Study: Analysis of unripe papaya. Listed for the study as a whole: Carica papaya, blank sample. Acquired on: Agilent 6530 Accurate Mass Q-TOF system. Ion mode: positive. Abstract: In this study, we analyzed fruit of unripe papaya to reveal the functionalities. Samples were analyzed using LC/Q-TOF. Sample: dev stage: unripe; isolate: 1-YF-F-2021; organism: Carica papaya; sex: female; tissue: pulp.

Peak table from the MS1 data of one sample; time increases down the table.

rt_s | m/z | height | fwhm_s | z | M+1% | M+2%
2331 | 760.215 | 4.8e3 | 16 | - | - | -
2332 | 392.285 | 2.0e3 | 8 | - | - | -
2332 | 284.294 | 1.9e3 | 2 | - | - | -
2332 | 692.506 | 1.9e3 | 6 | - | - | -
2332 | 629.377 | 1.7e3 | 4 | - | - | -
2332 | 677.828 | 1.6e3 | 17 | - | - | -
2333 | 279.157 | 2.2e3 | 11 | - | - | -
2334 | 605.440 | 1.9e3 | 10 | - | - | -
2334 | 641.588 | 1.7e3 | 10 | - | - | -
2335 | 510.412 | 5.4e3 | 5 | - | - | -
2335 | 172.101 | 1.8e3 | 10 | - | - | -
2336 | 420.323 | 2.5e3 | 2 | - | - | -
2336 | 392.286 | 2.3e3 | 4 | - | - | -
2336 | 663.477 | 1.9e3 | 4 | - | - | -
2337 | 629.389 | 1.6e3 | 5 | - | - | -
2337 | 640.586 | 3.3e3 | 9 | - | - | -
2337 | 781.580 | 1.8e3 | 21 | - | - | -
2338 | 392.293 | 2.1e3 | 1 | - | - | -
2338 | 427.379 | 3.2e3 | 4 | - | - | -
2338 | 628.378 | 3.2e3 | 2 | - | - | -
2338 | 692.839 | 2.2e3 | 3 | - | - | -
2339 | 600.114 | 2.0e3 | 21 | - | - | -
2339 | 684.571 | 1.9e3 | 10 | - | - | -
2340 | 572.424 | 1.9e3 | 10 | - | - | -
2340 | 760.222 | 4.9e3 | 5 | - | - | -
2340 | 688.498 | 4.2e3 | 9 | 1 | 45 | -
2340 | 712.596 | 2.6e3 | 18 | - | - | -
2340 | 172.096 | 2.1e3 | 8 | - | - | -
2340 | 692.509 | 1.8e3 | 9 | - | - | -
2340 | 494.564 | 1.7e3 | 10 | - | - | -
2341 | 629.379 | 1.9e3 | 3 | - | - | -
2341 | 689.499 | 2.0e3 | 6 | - | - | -
2343 | 226.177 | 1.7e3 | 4 | - | - | -
2345 | 163.131 | 2.5e3 | 13 | - | - | -
2345 | 590.436 | 2.5e3 | 12 | - | - | -
2347 | 692.499 | 1.9e3 | 11 | 3 | 90 | -
2347 | 761.215 | 2.8e3 | 14 | - | - | -
2348 | 678.495 | 1.7e3 | 14 | - | - | -
2348 | 392.285 | 2.6e3 | 24 | - | - | -
2348 | 629.381 | 1.9e3 | 13 | - | - | -
2349 | 511.415 | 4.1e3 | 20 | - | - | -
2350 | 244.188 | 1.8e3 | 10 | - | - | -
2351 | 677.829 | 1.8e3 | 10 | - | - | -
2352 | 684.196 | 2.2e3 | 66 | - | - | -
2352 | 684.565 | 1.8e3 | 14 | - | - | -
2353 | 226.178 | 1.9e3 | 21 | - | - | -
2353 | 369.425 | 2.8e3 | 31 | - | - | -
2354 | 712.594 | 2.1e3 | 5 | - | - | -
2354 | 781.579 | 2.0e3 | 7 | 2 | 54 | -
2355 | 172.098 | 2.2e3 | 10 | - | - | -
2355 | 678.498 | 1.7e3 | 7 | - | - | -
2357 | 340.390 | 2.5e3 | 32 | - | - | -
2358 | 599.779 | 2.4e3 | 39 | - | - | -
2358 | 692.501 | 1.6e3 | 4 | 3 | 102 | -
2358 | 279.158 | 2.4e3 | 31 | 1 | 22 | -
2358 | 663.469 | 2.3e3 | 28 | - | - | -
2359 | 228.194 | 3.1e3 | 32 | - | - | -
2360 | 761.215 | 3.1e3 | 21 | - | - | -
2360 | 398.229 | 2.9e3 | 30 | - | - | -
2360 | 628.375 | 3.7e3 | 27 | - | - | -
2360 | 959.563 | 1.9e3 | 12 | 1 | 51 | -
2360 | 954.607 | 5.4e3 | 12 | 1 | 55 | -
2360 | 239.128 | 5.0e3 | 37 | - | - | -
2360 | 488.391 | 3.6e3 | 50 | - | - | -
2360 | 420.317 | 3.5e3 | 87 | - | - | -
2360 | 600.113 | 2.4e3 | 25 | - | - | -
2360 | 678.162 | 2.3e3 | 58 | - | - | -
2360 | 684.568 | 1.8e3 | 15 | - | - | -
2362 | 712.596 | 2.7e3 | 12 | 1 | 45 | -
2362 | 447.347 | 1.7e3 | 2 | - | - | -
2362 | 163.074 | 4.5e3 | 139 | - | - | -
2363 | 172.097 | 2.1e3 | 14 | - | - | -
2364 | 698.584 | 3.1e3 | 32 | - | - | -
2364 | 600.451 | 2.3e3 | 24 | - | - | -
2364 | 677.832 | 1.9e3 | 3 | - | - | -
2365 | 428.379 | 1.6e3 | 16 | - | - | -
2365 | 392.289 | 2.4e3 | 2 | 1 | 21 | -
2365 | 130.050 | 1.8e3 | 42 | - | - | -
2365 | 244.188 | 1.7e3 | 8 | - | - | -
2366 | 678.499 | 1.6e3 | 5 | - | - | -
2366 | 600.118 | 2.4e3 | 10 | - | - | -
2367 | 427.372 | 3.9e3 | 33 | - | - | -
2367 | 377.267 | 2.5e3 | 10 | - | - | -
2367 | 629.380 | 2.0e3 | 12 | - | - | -
2367 | 502.408 | 1.9e3 | 4 | - | - | -
2368 | 130.158 | 3.0e3 | 10 | - | - | -
2368 | 369.429 | 2.6e3 | 6 | - | - | -
2368 | 392.285 | 2.5e3 | 4 | 1 | 20 | -
2368 | 628.378 | 3.5e3 | 7 | - | - | -
2370 | 600.458 | 1.9e3 | 2 | - | - | -
2370 | 377.271 | 2.7e3 | 3 | - | - | -
2371 | 427.378 | 3.5e3 | 3 | - | - | -
2371 | 444.400 | 1.6e3 | 5 | - | - | -
2371 | 663.476 | 2.2e3 | 5 | - | - | -
2372 | 629.388 | 1.8e3 | 2 | - | - | -
2372 | 226.179 | 1.6e3 | 11 | - | - | -
2372 | 712.608 | 2.0e3 | 3 | - | - | -
2372 | 678.499 | 2.0e3 | 8 | - | - | -
2372 | 171.148 | 2.5e3 | 13 | - | - | -
2372 | 502.406 | 1.6e3 | 9 | - | - | -
2373 | 677.830 | 2.0e3 | 11 | 1 | 31 | -
2373 | 340.396 | 1.8e3 | 2 | - | - | -
2373 | 447.347 | 1.8e3 | 24 | - | - | -
2374 | 712.595 | 1.9e3 | 1 | - | - | -
2375 | 358.981 | 4.1e3 | 1 | - | - | -
2375 | 427.374 | 3.4e3 | 13 | - | - | -
2375 | 471.103 | 2.1e3 | 1 | - | - | -
2375 | 279.159 | 2.1e3 | 20 | - | - | -
2375 | 392.289 | 2.4e3 | 1 | - | - | -
2375 | 130.049 | 1.6e3 | 4 | - | - | -
2376 | 585.444 | 1.8e3 | 20 | - | - | -
2376 | 377.267 | 3.7e3 | 6 | - | - | -
2376 | 600.112 | 2.0e3 | 2 | - | - | -
2376 | 340.389 | 1.9e3 | 2 | - | - | -
2376 | 712.594 | 1.7e3 | 2 | - | - | -
2376 | 172.096 | 1.6e3 | 2 | - | - | -
2377 | 239.128 | 4.1e3 | 12 | - | - | -
2377 | 678.159 | 1.7e3 | 4 | - | - | -
2377 | 600.454 | 2.5e3 | 16 | - | - | -
2377 | 436.396 | 1.8e3 | 11 | 1 | 41 | -
2377 | 684.564 | 1.8e3 | 3 | - | - | -
2377 | 629.381 | 1.8e3 | 7 | - | - | -
2377 | 762.217 | 1.6e3 | 15 | - | - | -
2378 | 340.393 | 1.9e3 | 4 | - | - | -
2378 | 678.495 | 1.6e3 | 9 | - | - | -
2379 | 398.230 | 2.3e3 | 10 | - | - | -
2379 | 761.219 | 3.2e3 | 9 | - | - | -
2379 | 228.193 | 2.3e3 | 1 | - | - | -
2379 | 684.200 | 2.3e3 | 17 | 1 | 58 | -
2380 | 893.270 | 2.0e3 | 4 | - | - | -
2380 | 444.394 | 1.6e3 | 2 | - | - | -
2380 | 417.039 | 3.7e3 | 1 | - | - | -
2380 | 360.977 | 3.1e3 | 1 | - | - | -
2380 | 471.105 | 2.4e3 | 1 | - | - | -
2381 | 663.824 | 1.8e3 | 11 | - | - | -
2382 | 663.475 | 2.9e3 | 9 | - | - | -
2382 | 392.368 | 2.1e3 | 9 | - | - | -
2382 | 677.830 | 2.0e3 | 12 | 3 | 114 | -
2383 | 663.154 | 1.7e3 | 10 | - | - | -
2383 | 172.098 | 1.8e3 | 5 | - | - | -
2383 | 855.251 | 3.6e3 | 2 | - | - | -
2383 | 892.273 | 3.4e3 | 16 | - | - | -
2383 | 865.267 | 2.1e3 | 7 | - | - | -
2383 | 866.263 | 2.0e3 | 12 | 1 | 48 | -
2384 | 864.267 | 2.4e3 | 7 | - | - | -
2386 | 599.780 | 2.5e3 | 37 | - | - | -
2386 | 856.239 | 1.7e3 | 10 | - | - | -
2386 | 891.268 | 3.8e3 | 8 | - | - | -
2386 | 377.267 | 2.9e3 | 12 | - | - | -
2386 | 893.273 | 2.9e3 | 12 | 1 | 62 | 38
2386 | 865.260 | 2.2e3 | 6 | - | - | -
2386 | 172.096 | 2.2e3 | 2 | - | - | -
2386 | 585.435 | 1.8e3 | 1 | - | - | -
2386 | 663.154 | 1.7e3 | 3 | - | - | -
2387 | 855.241 | 4.1e3 | 18 | - | - | -
2387 | 279.157 | 2.6e3 | 17 | - | - | -
2388 | 864.259 | 2.3e3 | 8 | - | - | -
2389 | 447.345 | 1.9e3 | 19 | - | - | -
2389 | 678.495 | 1.6e3 | 13 | - | - | -
2390 | 585.102 | 2.1e3 | 12 | - | - | -
2390 | 730.500 | 1.7e3 | 5 | 1 | 56 | -
2391 | 600.450 | 2.2e3 | 6 | - | - | -
2391 | 730.509 | 1.6e3 | 2 | - | - | -
2392 | 444.388 | 1.9e3 | 2 | - | - | -
2392 | 670.553 | 1.7e3 | 35 | - | - | -
2394 | 444.394 | 1.9e3 | 15 | - | - | -
2394 | 684.568 | 2.2e3 | 44 | - | - | -
2394 | 677.826 | 1.8e3 | 15 | - | - | -
2394 | 488.391 | 3.7e3 | 54 | - | - | -
2394 | 712.599 | 3.1e3 | 41 | 1 | 52 | -
2394 | 398.230 | 2.8e3 | 22 | - | - | -
2394 | 172.097 | 2.5e3 | 33 | - | - | -
2394 | 629.380 | 2.3e3 | 7 | - | - | -
2394 | 699.586 | 2.2e3 | 34 | - | - | -
2394 | 130.050 | 1.8e3 | 40 | - | - | -
2395 | 516.423 | 1.7e3 | 11 | 1 | 40 | -
2396 | 698.585 | 3.9e3 | 41 | - | - | -
2396 | 228.194 | 3.3e3 | 37 | - | - | -
2398 | 226.178 | 1.9e3 | 39 | - | - | -
2398 | 628.374 | 5.0e3 | 43 | - | - | -
2398 | 115.085 | 2.9e3 | 40 | - | - | -
2398 | 684.196 | 2.1e3 | 76 | - | - | -
2399 | 666.634 | 2.2e3 | 35 | - | - | -
2399 | 762.207 | 2.0e3 | 3 | - | - | -
2400 | 761.214 | 3.3e3 | 86 | - | - | -
2400 | 629.387 | 1.6e3 | 2 | - | - | -
2401 | 239.127 | 4.1e3 | 39 | - | - | -
2402 | 369.425 | 2.9e3 | 72 | - | - | -
2402 | 629.378 | 2.1e3 | 27 | - | - | -
2402 | 279.159 | 1.7e3 | 2 | - | - | -
2403 | 762.212 | 1.8e3 | 86 | - | - | -
2404 | 663.476 | 3.1e3 | 30 | - | - | -
2406 | 171.147 | 2.5e3 | 134 | - | - | -
2406 | 585.774 | 1.7e3 | 11 | - | - | -
2406 | 663.152 | 2.2e3 | 47 | - | - | -
2406 | 678.160 | 1.7e3 | 10 | - | - | -
2406 | 516.417 | 1.6e3 | 2 | - | - | -
2407 | 279.158 | 2.4e3 | 12 | - | - | -
2409 | 340.391 | 2.4e3 | 65 | - | - | -
2410 | 600.449 | 2.3e3 | 32 | - | - | -
